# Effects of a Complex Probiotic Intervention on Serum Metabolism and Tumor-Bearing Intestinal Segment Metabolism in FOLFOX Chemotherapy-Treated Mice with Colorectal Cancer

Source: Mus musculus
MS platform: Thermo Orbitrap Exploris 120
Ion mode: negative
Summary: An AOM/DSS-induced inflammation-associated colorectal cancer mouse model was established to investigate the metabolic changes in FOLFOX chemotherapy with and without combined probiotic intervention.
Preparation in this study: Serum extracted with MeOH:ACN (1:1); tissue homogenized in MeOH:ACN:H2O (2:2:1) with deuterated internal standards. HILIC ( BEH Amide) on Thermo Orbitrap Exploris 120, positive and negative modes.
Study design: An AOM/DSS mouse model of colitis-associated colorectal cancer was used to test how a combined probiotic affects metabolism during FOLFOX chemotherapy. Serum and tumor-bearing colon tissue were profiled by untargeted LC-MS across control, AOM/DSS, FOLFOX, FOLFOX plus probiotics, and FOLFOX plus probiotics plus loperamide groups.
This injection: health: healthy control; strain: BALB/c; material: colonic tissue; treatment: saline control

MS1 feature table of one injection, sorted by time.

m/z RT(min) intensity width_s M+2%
130.022 1.21 2.5e5 11 -
351.216 1.21 2.3e5 9 -
172.995 1.21 2.2e5 5 -
272.070 1.21 1.8e5 5 -
393.226 1.21 1.8e5 7 -
245.077 1.21 1.5e5 4 -
243.026 1.21 1.5e5 7 -
271.069 1.21 1.5e5 3 -
148.028 1.21 1.4e5 4 -
172.004 1.23 1.3e6 6 -
229.011 1.23 8.6e5 9 -
202.108 1.23 7.7e5 7 -
174.001 1.23 4.2e5 6 -
192.989 1.23 4.0e5 6 -
527.321 1.23 3.4e5 5 -
1017.343 1.23 3.1e5 9 -
363.208 1.23 2.5e5 14 -
1078.517 1.23 2.1e5 13 -
367.208 1.23 1.9e5 8 -
211.108 1.23 1.8e5 32 -
315.208 1.23 1.8e5 19 -
802.002 1.23 1.6e5 15 -
259.022 1.24 9.6e5 8 -
980.011 1.24 3.6e5 15 -
229.008 1.24 2.8e5 11 -
244.022 1.24 2.6e5 8 -
293.051 1.24 2.3e5 4 -
1018.676 1.24 2.3e5 9 -
268.918 1.24 2.2e5 7 -
480.279 1.24 2.2e5 6 -
209.998 1.24 1.9e5 10 -
250.948 1.24 1.8e5 7 -
121.971 1.24 1.8e5 5 -
387.193 1.25 3.2e5 8 -
245.006 1.25 3.1e5 9 -
211.000 1.25 3.0e5 9 -
837.504 1.25 3.0e5 14 -
329.151 1.25 2.9e5 9 -
266.042 1.25 2.2e5 15 -
145.002 1.25 2.2e5 9 -
948.005 1.25 2.0e5 7 -
303.011 1.25 1.9e5 7 -
1018.274 1.25 1.9e5 4 -
835.509 1.25 1.8e5 5 -
944.262 1.25 1.6e5 6 -
230.023 1.25 1.5e5 7 -
200.997 1.25 1.5e5 7 -
171.023 1.25 1.4e5 5 -
198.017 1.26 3.0e5 10 -
329.083 1.26 2.8e5 5 -
1033.014 1.26 2.7e5 5 -
927.671 1.26 2.6e5 4 -
1105.017 1.26 2.1e5 7 -
1049.018 1.26 1.8e5 7 -
1056.011 1.26 1.7e5 6 -
180.990 1.26 1.6e5 15 -
333.206 1.26 1.6e5 6 -
164.839 1.26 1.5e5 5 -
839.667 1.26 1.4e5 7 -
103.003 1.27 6.5e5 15 -
979.345 1.27 4.1e5 15 -
199.001 1.27 3.7e5 10 -
1016.012 1.27 2.9e5 12 -
982.008 1.27 2.8e5 7 -
1079.015 1.27 2.6e5 11 -
982.675 1.27 2.5e5 5 -
168.021 1.27 2.4e5 8 -
267.072 1.27 2.2e5 7 -
215.032 1.27 2.2e5 16 -
205.035 1.27 2.1e5 31 -
1035.011 1.27 2.1e5 6 -
1054.678 1.27 2.0e5 6 -
1034.348 1.27 1.9e5 8 -
692.667 1.27 1.8e5 7 -
1013.350 1.27 1.8e5 9 -
872.673 1.27 1.7e5 5 -
341.082 1.27 1.7e5 6 -
1103.522 1.27 1.4e5 7 -
785.668 1.27 1.4e5 15 -
946.007 1.28 4.5e5 8 -
839.334 1.28 3.2e5 8 -
838.503 1.28 3.1e5 7 -
839.501 1.28 3.0e5 15 -
1015.345 1.28 2.6e5 15 -
282.085 1.28 2.1e5 5 -
947.505 1.28 2.0e5 5 -
1032.348 1.28 1.5e5 5 -
945.341 1.28 1.4e5 6 -
944.508 1.29 3.8e5 6 -
1052.679 1.29 3.6e5 7 -
1018.012 1.29 2.5e5 15 -
944.760 1.29 1.8e5 8 -
731.997 1.29 1.7e5 4 -
1077.520 1.29 1.6e5 4 -
1048.686 1.29 1.6e5 14 -
977.349 1.29 1.4e5 5 -
1053.344 1.30 2.6e5 15 -
942.512 1.30 2.2e5 13 -
1010.762 1.30 1.5e5 4 -
1080.014 1.30 1.5e5 4 -
782.338 1.30 1.4e5 5 -
1064.269 1.30 1.4e5 5 -
1012.759 1.31 1.4e5 5 -
128.035 1.32 5.5e5 19 -
168.013 1.34 1.5e6 10 -
339.208 1.34 4.8e5 15 -
131.071 1.34 3.0e5 3 -
1053.011 1.34 2.2e5 10 -
173.986 1.35 1.7e6 3 -
311.221 1.35 1.4e6 3 -
236.092 1.35 1.0e6 11 -
70.946 1.35 9.2e5 19 -
72.943 1.35 6.0e5 18 -
225.006 1.35 4.0e5 2 -
321.093 1.35 2.9e5 2 -
261.007 1.35 2.6e5 5 -
317.224 1.35 2.4e5 16 -
255.047 1.36 1.8e6 2 -
147.029 1.36 1.0e6 33 -
140.986 1.36 1.0e6 13 -
221.029 1.36 9.7e5 15 -
370.230 1.36 6.0e5 13 -
329.189 1.36 5.4e5 3 -
295.049 1.36 4.7e5 3 -
766.540 1.36 4.5e5 11 -
112.895 1.36 4.5e5 7 -
75.008 1.36 4.3e5 44 -
441.239 1.36 4.1e5 8 -
311.022 1.36 3.5e5 3 -
163.840 1.36 3.4e5 8 -
198.026 1.36 3.4e5 5 -
146.866 1.36 3.1e5 3 -
218.081 1.36 2.5e5 3 -
329.101 1.36 2.5e5 4 -
137.891 1.36 2.4e5 18 -
764.519 1.36 2.4e5 8 -
144.869 1.36 2.3e5 5 -
553.280 1.36 2.2e5 3 -
155.910 1.36 2.2e5 11 -
700.526 1.36 2.1e5 14 -
597.302 1.36 2.0e5 23 -
157.908 1.36 1.9e5 7 -
272.033 1.36 1.9e5 11 -
780.565 1.36 1.8e5 9 -
201.034 1.36 1.8e5 15 -
240.063 1.36 1.7e5 5 -
130.957 1.36 1.4e5 10 -
189.003 1.37 1.3e6 9 -
816.529 1.37 1.2e6 6 49
794.543 1.37 1.1e6 7 43
768.531 1.37 1.0e6 7 40
288.921 1.37 7.8e5 4 -
416.227 1.37 7.7e5 3 -
722.510 1.37 7.7e5 7 21
844.559 1.37 7.5e5 6 48
315.001 1.37 7.3e5 7 -
304.895 1.37 7.0e5 6 -
792.529 1.37 6.7e5 7 -
286.924 1.37 6.6e5 5 -
135.970 1.37 6.3e5 17 -
276.028 1.37 6.2e5 21 -
748.525 1.37 6.2e5 9 -
302.898 1.37 6.1e5 6 -
432.222 1.37 5.9e5 6 -
497.286 1.37 5.9e5 32 -
367.043 1.37 5.8e5 4 -
96.922 1.37 5.6e5 8 -
528.271 1.37 5.4e5 6 -
820.559 1.37 5.0e5 7 -
746.510 1.37 4.9e5 9 -
161.008 1.37 4.7e5 9 -
293.116 1.37 4.7e5 2 -
750.541 1.37 4.7e5 9 -
160.040 1.37 4.4e5 4 -
248.034 1.37 4.2e5 3 -
885.546 1.37 3.6e5 7 -
182.929 1.37 3.6e5 9 -
329.084 1.37 3.3e5 3 -
342.076 1.37 2.9e5 10 -
295.111 1.37 2.8e5 3 -
842.543 1.37 2.7e5 6 -
300.073 1.37 2.6e5 13 -
96.969 1.37 2.6e5 20 -
762.503 1.37 2.3e5 12 -
772.527 1.37 2.2e5 6 -
740.523 1.37 2.1e5 13 -
320.869 1.37 2.0e5 5 -
275.044 1.37 1.9e5 19 -
738.504 1.37 1.8e5 11 -
742.537 1.37 1.7e5 13 -
257.067 1.37 1.6e5 6 -
766.510 1.37 1.4e5 6 -
137.024 1.38 1.2e6 5 -
135.920 1.38 8.1e5 12 -
135.894 1.38 7.3e5 15 -
121.943 1.38 6.8e5 12 -
183.015 1.38 5.1e5 15 -
821.564 1.38 4.6e5 9 29
843.547 1.38 3.8e5 7 -
132.900 1.38 3.0e5 16 -
